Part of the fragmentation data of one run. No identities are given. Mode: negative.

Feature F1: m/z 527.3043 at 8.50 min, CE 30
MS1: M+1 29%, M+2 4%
     Ion m/z           RA
     79.9571            2
     80.9648            2
    102.9565            2
    186.9293            1
    254.9164            3
    276.9086            1
    311.2953           45
    344.8942            1
    409.3110            1
    527.3044          100

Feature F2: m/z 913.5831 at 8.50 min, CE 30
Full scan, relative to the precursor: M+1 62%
     Ion m/z           RA
    257.1545           15
    277.1807            3
    282.1192            1
    348.7142            1
    386.7495            1
    407.1501            1
    420.9253            1
    590.9050            1
    605.3837           12
    635.3947            2
    651.3984            1
    655.4232            1
    695.4138            1
    756.5080            1
    913.5831          100

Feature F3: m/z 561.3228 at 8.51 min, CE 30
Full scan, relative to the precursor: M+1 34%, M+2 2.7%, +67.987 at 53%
     Ion m/z           RA
     96.9596            5
    311.2951           10
    493.3355          100

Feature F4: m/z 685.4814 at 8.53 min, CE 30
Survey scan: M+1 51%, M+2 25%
     Ion m/z           RA
     90.9800           54
    107.0287           75
    111.1316           60
    130.8581           81
    134.0523           61
    149.1746           56
    240.8450           59
    255.2328           93
    406.0378          100
    406.0737           60
    536.1528           69

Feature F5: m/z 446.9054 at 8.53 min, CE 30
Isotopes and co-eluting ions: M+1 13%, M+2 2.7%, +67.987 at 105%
     Ion m/z           RA
    146.9610            4
    153.1147            2
    174.9559          100
    224.1024            2
    242.9433            8
    355.8781            2

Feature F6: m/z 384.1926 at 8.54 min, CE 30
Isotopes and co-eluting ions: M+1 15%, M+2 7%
     Ion m/z           RA
     84.9385           16
     85.9384            9
     99.9253           12
    100.9333           20
    104.8707            7
    116.9283           81
    117.9282           39
    148.8097           11
    148.8167           18
    148.8241           18
    148.8315           46
    148.8395           21
    148.8465           19
    148.8537           17
    148.8607            8
    148.8681            7
    194.2315            7
    215.8660            7
    322.1906           11
    334.9909            7
    340.2026           38
    354.7125            7
    366.1791            8
    384.1913          100

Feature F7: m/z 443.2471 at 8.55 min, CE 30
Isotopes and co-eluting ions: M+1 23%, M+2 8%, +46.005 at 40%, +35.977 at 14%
     Ion m/z           RA
    102.9567            9
    112.9853            3
    359.1534          100
    427.2158           45

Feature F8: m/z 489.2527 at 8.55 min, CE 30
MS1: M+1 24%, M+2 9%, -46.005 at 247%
     Ion m/z           RA
    359.1534          100
    427.2159           55
    443.2472            7

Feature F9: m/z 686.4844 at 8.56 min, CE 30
     Ion m/z           RA
     75.9262           74
     97.9008           84
    140.9184           83
    144.8420           75
    156.8432           78
    171.9426           78
    195.9925           74
    274.8697           87
    636.6815          100
    659.9567           95

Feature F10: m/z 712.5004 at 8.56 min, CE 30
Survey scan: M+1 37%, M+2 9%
     Ion m/z           RA
     78.0809           90
    116.8497           91
    230.9412          100
    267.0260           91
    287.0775           92
    313.1255           96
    537.8034           89

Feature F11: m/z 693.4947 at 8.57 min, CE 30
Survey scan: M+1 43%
     Ion m/z           RA
    280.9722           75
    299.1051          100
    299.7249           94
    300.8195           91
    463.9750           92
    677.2156           84

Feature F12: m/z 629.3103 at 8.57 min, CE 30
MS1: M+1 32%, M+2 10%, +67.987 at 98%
     Ion m/z           RA
     96.9598            4
     99.9261            3
     99.9708            3
    339.7631            3
    493.3356          100

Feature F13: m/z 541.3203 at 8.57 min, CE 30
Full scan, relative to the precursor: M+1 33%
     Ion m/z           RA
     99.8902            5
    133.0565            5
    148.8176            9
    148.8233           11
    148.8288           15
    148.8361           21
    148.8418           11
    148.8474            8
    148.8532            7
    164.7956            6
    179.8189            7
    230.8220            6
    275.7256            6
    281.2814            5
    325.2777            6
    325.3115           47
    344.2947            7
    355.2225            5
    541.3206          100

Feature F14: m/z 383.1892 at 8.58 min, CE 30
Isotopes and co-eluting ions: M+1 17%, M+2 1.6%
     Ion m/z           RA
     79.9398            2
     84.9385           20
     99.9253            9
     99.9286            2
    100.9334           22
    116.9283          100
    190.9477            3
    231.9788            3
    243.9176            2
    247.9254            2
    264.1471            2
    321.1891           12
    339.1992           21
    365.1790            3
    383.1893           77

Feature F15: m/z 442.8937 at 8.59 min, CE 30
     Ion m/z           RA
    102.9566           31
    112.9854            8
    170.9442            4
    238.9319            2
    359.1534          100
    427.2159           43

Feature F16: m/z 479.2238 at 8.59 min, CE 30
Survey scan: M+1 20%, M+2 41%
     Ion m/z           RA
     96.9596           66
    165.8145           36
    196.1263           42
    230.0917           39
    342.8110           47
    359.1530          100
    387.8179           41
    393.9413           44
    427.2157           87

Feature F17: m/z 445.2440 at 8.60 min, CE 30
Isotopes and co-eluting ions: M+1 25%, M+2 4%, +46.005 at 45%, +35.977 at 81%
     Ion m/z           RA
    104.9537           12
    112.9853            2
    360.1548           13
    361.1513          100
    429.2149           55

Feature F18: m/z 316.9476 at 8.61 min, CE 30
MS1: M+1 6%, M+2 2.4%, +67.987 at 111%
     Ion m/z           RA
    112.9853          100

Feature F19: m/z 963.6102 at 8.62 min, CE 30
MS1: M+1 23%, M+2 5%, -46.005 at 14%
     Ion m/z           RA
    205.1597           19
    206.1629            9
    277.1808           53
    278.1839           42
    279.1870           10
    389.2335           24
    390.2368           24
    391.2397           11
    437.2549            3
    438.2564            5
    439.2611            3
    479.2653           11
    480.2677           19
    481.2719           12
    607.3989           21
    608.4036           53
    609.4062           58
    655.4271            4
    656.4250            9
    657.4280            8
    697.4333            8
    698.4357           26
    699.4379           45
    710.4358            4
    874.4567            3
    916.6012            4
    917.4982            3
    917.6050          100

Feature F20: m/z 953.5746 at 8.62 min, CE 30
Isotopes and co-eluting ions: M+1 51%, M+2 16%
     Ion m/z           RA
    132.9700            6
    205.1595           26
    233.1914            9
    259.1700            9
    266.0339            6
    277.1809           77
    278.1834           12
    338.1270            7
    389.2333           46
    390.2365            9
    394.4579            6
    395.7654            6
    437.2538           11
    469.2907            7
    479.2644           39
    480.2689           11
    491.2648            6
    607.4001           82
    608.4043           20
    609.4057           21
    655.4182           12
    697.4333           71
    698.4360           19
    699.4374           25
    716.5924            6
    915.5995          100
    915.6983           10
    917.6051           64

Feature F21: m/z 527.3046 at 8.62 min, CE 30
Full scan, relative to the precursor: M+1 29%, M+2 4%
     Ion m/z           RA
     79.9570            2
    102.9564            2
    107.9662            1
    112.9853            2
    135.1360            1
    136.9811            1
    205.1299            1
    217.8156            1
    254.9167            4
    276.9092            1
    311.2954           46
    344.8949            5
    482.5865            1
    527.3045          100

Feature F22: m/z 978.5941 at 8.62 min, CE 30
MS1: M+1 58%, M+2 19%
     Ion m/z           RA
    109.0203           50
    112.9849           63
    120.0244           47
    172.8162           55
    202.8574           48
    234.0348           49
    265.9448           48
    335.1751           54
    584.4139           49
    695.8310           56
    706.5459          100
    866.3531           63

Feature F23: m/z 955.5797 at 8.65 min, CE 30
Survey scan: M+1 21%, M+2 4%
     Ion m/z           RA
    104.1254           28
    196.1283           29
    277.1809           42
    278.1841           36
    408.7935           42
    484.9130           38
    609.4075           47
    732.9150           36
    866.3627           36
    894.6144           33
    911.7784           41
    917.6064          100

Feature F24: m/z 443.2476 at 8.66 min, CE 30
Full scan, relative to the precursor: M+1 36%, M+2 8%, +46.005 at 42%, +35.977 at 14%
     Ion m/z           RA
    102.9566            3
    359.1533          100
    427.2158           47

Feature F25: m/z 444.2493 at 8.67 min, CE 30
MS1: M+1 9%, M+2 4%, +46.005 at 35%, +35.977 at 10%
     Ion m/z           RA
    359.1533           21
    360.1549          100
    428.2176           56

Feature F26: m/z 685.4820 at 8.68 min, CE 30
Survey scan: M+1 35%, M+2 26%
     Ion m/z           RA
     76.0646           79
     81.9029           73
    210.0901           70
    224.7738           73
    414.8182           83
    512.5829           80
    535.0364          100

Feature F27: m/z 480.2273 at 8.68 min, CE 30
     Ion m/z           RA
     96.9595           82
    123.9482           78
    149.9990           85
    201.9459           70
    206.0621           71
    256.2504           81
    299.9618           78
    358.8221          100
    405.9579           93
    406.0255           81
    441.9271           79

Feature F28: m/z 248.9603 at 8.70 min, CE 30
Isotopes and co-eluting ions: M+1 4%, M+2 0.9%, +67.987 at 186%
     Ion m/z           RA
     84.9904            2
    112.9854          100
    205.1594            2

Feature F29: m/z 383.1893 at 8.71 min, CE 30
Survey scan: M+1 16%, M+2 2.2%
     Ion m/z           RA
     84.9385           13
     99.9256           10
    100.9335           30
    111.9924            6
    116.9283           81
    137.9835            7
    155.0088            6
    159.8171            7
    163.1612            8
    181.0129            8
    205.2515            7
    218.8214            6
    333.4041            7
    339.2000           26
    358.6968            7
    367.2210            7
    383.1896          100

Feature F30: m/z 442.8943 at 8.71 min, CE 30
     Ion m/z           RA
    102.9566           29
    112.9853            7
    170.9441            3
    238.9314            3
    359.1533          100
    427.2157           48

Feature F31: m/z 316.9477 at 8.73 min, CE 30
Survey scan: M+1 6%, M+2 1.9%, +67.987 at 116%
     Ion m/z           RA
    112.9853          100
    173.4833            2

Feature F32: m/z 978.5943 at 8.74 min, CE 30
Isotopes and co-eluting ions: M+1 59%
     Ion m/z           RA
    112.9851          100
    169.1069           21
    524.9774           24
    706.5439           32
    760.6055           23
    914.1317           20

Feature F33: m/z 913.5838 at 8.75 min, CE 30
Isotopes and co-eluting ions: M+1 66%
     Ion m/z           RA
    100.9410            7
    107.1340            7
    112.9855           16
    121.0965            6
    128.8718            7
    257.1536            9
    445.3690            6
    605.3875           18
    845.6310            7
    913.5831          100

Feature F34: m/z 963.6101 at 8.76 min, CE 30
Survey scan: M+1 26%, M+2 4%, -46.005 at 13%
     Ion m/z           RA
    112.9851            8
    130.9522            8
    134.0773            5
    205.1595           23
    206.1627           15
    260.8980            7
    270.0212            7
    277.1810           45
    278.1843           28
    279.1860            8
    289.2505            6
    322.6567            6
    389.2331           24
    390.2369           15
    391.2386            8
    479.2622           14
    480.2697           13
    481.2713           13
    607.3972           14
    608.4028           53
    609.4066           52
    655.4213            6
    657.4257           11
    667.1125            6
    698.4344           25
    699.4379           30
    917.6038          100

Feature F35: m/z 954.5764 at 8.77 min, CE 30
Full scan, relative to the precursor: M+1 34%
     Ion m/z           RA
    216.8681           34
    278.1837           41
    325.1235           35
    406.9316           34
    407.0210           42
    407.0522           42
    516.5137           37
    652.1008           36
    698.4380           43
    842.6910           39
    916.6004          100

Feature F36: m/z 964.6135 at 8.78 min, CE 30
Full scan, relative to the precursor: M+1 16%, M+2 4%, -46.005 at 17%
     Ion m/z           RA
     80.8918           30
     83.1082           33
    112.8725           32
    152.9944           31
    205.1602           34
    277.1805           38
    278.1840           34
    370.1949           33
    550.0630           37
    609.4078           56
    918.6070          100

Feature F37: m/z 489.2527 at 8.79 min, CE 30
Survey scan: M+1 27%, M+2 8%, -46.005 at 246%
     Ion m/z           RA
    359.1533          100
    427.2157           56
    443.2468            7

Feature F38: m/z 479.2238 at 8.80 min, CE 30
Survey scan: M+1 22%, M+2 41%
     Ion m/z           RA
     96.9599          100
    106.8992           65
    118.0582           55
    154.0563           52
    250.7548           60
    359.1531           62
    371.0922           63

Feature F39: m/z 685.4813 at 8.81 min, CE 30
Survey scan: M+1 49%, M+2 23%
     Ion m/z           RA
     80.0488           71
     88.0803           75
    127.0504           92
    186.8637           76
    231.1769           81
    255.2346           81
    280.2378           88
    308.1120           72
    406.6937          100
    536.2208           70

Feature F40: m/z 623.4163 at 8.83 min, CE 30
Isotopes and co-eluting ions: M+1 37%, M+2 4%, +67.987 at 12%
     Ion m/z           RA
    103.0777            6
    112.9849           11
    116.1382            7
    203.1012            6
    251.7726            6
    325.8930            8
    339.3263            9
    378.9329            6
    429.4146            7
    555.3355          100

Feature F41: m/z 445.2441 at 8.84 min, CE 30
     Ion m/z           RA
    104.9537           22
    112.9851            6
    232.9170            3
    291.2234            2
    324.1688            3
    360.1550           18
    361.1509          100
    429.2147           51

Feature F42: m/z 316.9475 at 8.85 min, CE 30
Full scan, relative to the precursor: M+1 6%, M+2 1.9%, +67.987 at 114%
     Ion m/z           RA
    112.9854          100

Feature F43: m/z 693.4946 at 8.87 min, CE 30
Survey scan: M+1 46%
     Ion m/z           RA
     89.9297           43
    114.8846           40
    180.7924           41
    185.9513           44
    198.0052           40
    270.1937           49
    279.2315          100
    362.7098           44
    569.1710           46
    675.4047           44

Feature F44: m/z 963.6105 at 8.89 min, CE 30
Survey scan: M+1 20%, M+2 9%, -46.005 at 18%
     Ion m/z           RA
     83.9650           17
     91.8979           17
    142.1816           16
    205.1595           19
    236.7272           24
    277.1810           43
    312.7466           17
    417.2182           20
    487.5659           19
    607.4003           21
    608.4050           27
    609.4098           28
    655.1221           18
    667.3714           19
    698.4346           32
    699.4372           30
    702.8703           25
    713.4630           21
    917.6019          100

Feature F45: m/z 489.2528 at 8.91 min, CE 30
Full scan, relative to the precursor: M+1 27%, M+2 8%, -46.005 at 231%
     Ion m/z           RA
    359.1533          100
    427.2158           55
    443.2467            6

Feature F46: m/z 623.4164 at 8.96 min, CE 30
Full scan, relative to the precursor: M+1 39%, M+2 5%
     Ion m/z           RA
     96.0114            9
    101.9300           10
    250.8530           10
    339.3262           21
    472.1649            9
    545.9238           12
    555.3362          100
    591.1525            9

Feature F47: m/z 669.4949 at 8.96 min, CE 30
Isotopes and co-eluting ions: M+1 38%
     Ion m/z           RA
    125.1245           92
    160.1416           91
    282.1747           86
    522.5051           94
    617.1395          100

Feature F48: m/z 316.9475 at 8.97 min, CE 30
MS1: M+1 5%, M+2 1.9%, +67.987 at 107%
     Ion m/z           RA
    112.9854          100

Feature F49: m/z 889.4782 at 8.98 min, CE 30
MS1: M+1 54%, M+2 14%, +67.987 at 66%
     Ion m/z           RA
    112.9851            4
    127.0509            4
    145.0612            5
    155.0823            2
    279.2323            4
    286.7930            2
    295.8409            2
    405.2758            2
    552.5955            2
    605.1136            2
    667.5058            3
    685.5159          100
    737.9026            2
    826.4376            2
    862.0750            2

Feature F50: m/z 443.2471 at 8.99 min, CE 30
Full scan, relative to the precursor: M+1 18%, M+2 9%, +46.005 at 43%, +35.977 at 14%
     Ion m/z           RA
    102.9566           30
    112.9855            7
    170.9445            3
    238.9313            2
    359.1532          100
    427.2160           47

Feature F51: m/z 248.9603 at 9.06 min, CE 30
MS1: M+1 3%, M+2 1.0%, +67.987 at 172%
     Ion m/z           RA
     87.2864            3
    112.9854          100
    139.5333            2
    156.2259            2
    171.9555            2
    173.4805            5
    173.4897           19

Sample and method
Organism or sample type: Helicoverpa armigera
MS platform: Thermo Fusion Tribrid Orbitrap
Sample: material: whole larvae; medium: artificial diet; method: negative mode; treatment: artificial diet (control); time: early response (0.5-6 h); sample source: Early
Data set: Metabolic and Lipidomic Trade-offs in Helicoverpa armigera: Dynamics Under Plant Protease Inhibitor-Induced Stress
